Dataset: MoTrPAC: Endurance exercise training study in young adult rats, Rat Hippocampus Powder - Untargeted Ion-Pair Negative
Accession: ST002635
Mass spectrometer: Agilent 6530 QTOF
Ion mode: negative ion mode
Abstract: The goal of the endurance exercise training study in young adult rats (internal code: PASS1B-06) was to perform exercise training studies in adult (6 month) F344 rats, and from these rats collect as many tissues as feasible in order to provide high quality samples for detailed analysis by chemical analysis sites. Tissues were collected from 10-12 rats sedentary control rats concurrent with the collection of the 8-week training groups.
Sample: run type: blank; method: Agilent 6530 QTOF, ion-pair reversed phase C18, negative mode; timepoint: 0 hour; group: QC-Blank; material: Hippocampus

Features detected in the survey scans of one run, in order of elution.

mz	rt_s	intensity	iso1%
908.806	109	7.6e2	-
608.907	110	1.6e3	-
708.880	110	1.5e3	-
626.876	110	1.5e3	-
802.971	110	1.4e3	-
721.974	110	1.3e3	-
712.878	110	1.3e3	-
676.933	110	9.6e2	-
797.961	110	8.8e2	-
458.000	110	8.2e2	-
518.951	111	2.0e3	-
594.931	111	1.9e3	-
368.917	111	1.5e3	-
718.876	111	1.2e3	-
854.917	111	1.0e3	-
648.854	111	1.0e3	-
760.954	111	9.8e2	-
898.919	111	9.5e2	-
478.877	111	9.2e2	-
617.916	111	9.1e2	-
654.933	111	8.3e2	-
352.946	112	1.1e3	-
654.841	112	1.0e3	-
728.835	112	9.5e2	-
472.864	112	8.8e2	-
820.950	112	8.8e2	-
735.936	112	8.0e2	-
733.926	112	7.9e2	-
716.945	113	2.0e3	-
618.908	113	1.7e3	-
762.963	113	1.3e3	-
456.931	113	1.1e3	-
662.932	113	1.1e3	-
502.998	113	1.0e3	-
599.959	113	9.2e2	-
571.945	113	8.6e2	-
568.926	113	8.6e2	-
396.873	113	8.4e2	-
822.933	113	8.0e2	-
596.952	114	1.7e3	-
572.838	114	1.3e3	-
778.920	114	1.2e3	-
856.922	114	1.2e3	-
818.923	114	9.9e2	-
117.928	115	1.7e3	-
694.904	115	1.4e3	-
460.908	115	1.3e3	-
559.968	115	1.1e3	-
724.976	115	9.0e2	-
580.931	115	8.8e2	-
742.938	115	8.2e2	-
635.884	115	8.1e2	-
635.971	115	7.8e2	-
1062.016	115	7.8e2	-
394.962	116	1.8e3	-
630.863	116	1.3e3	-
726.978	116	1.3e3	-
758.945	116	1.2e3	-
704.975	116	9.1e2	-
376.922	116	9.0e2	-
416.936	116	8.5e2	-
370.920	116	8.5e2	-
714.887	117	1.8e3	-
710.880	117	1.8e3	-
436.945	117	1.5e3	-
650.847	117	1.3e3	-
874.885	117	1.2e3	-
790.940	117	1.1e3	-
633.956	117	9.9e2	-
458.927	117	8.7e2	-
914.828	117	7.6e2	-
830.801	117	7.5e2	-
639.976	118	1.6e3	-
536.902	118	1.5e3	-
754.939	118	1.3e3	-
676.941	118	1.1e3	-
820.961	118	1.0e3	-
804.972	118	1.0e3	-
520.966	118	9.4e2	-
938.918	118	8.9e2	-
982.017	118	8.7e2	-
980.917	118	8.1e2	-
387.026	119	2.0e3	-
532.978	119	1.3e3	-
728.845	119	1.2e3	-
546.019	119	1.2e3	-
726.842	119	9.9e2	-
660.939	119	9.5e2	-
914.924	119	8.8e2	-
450.917	120	1.9e3	-
740.942	120	1.7e3	41
378.904	120	1.6e3	-
618.913	120	1.6e3	-
143.992	120	1.4e3	-
646.839	120	1.3e3	-
575.951	120	1.2e3	-
410.942	120	1.1e3	-
754.892	120	1.1e3	-
629.884	120	7.6e2	-
757.951	120	7.6e2	-
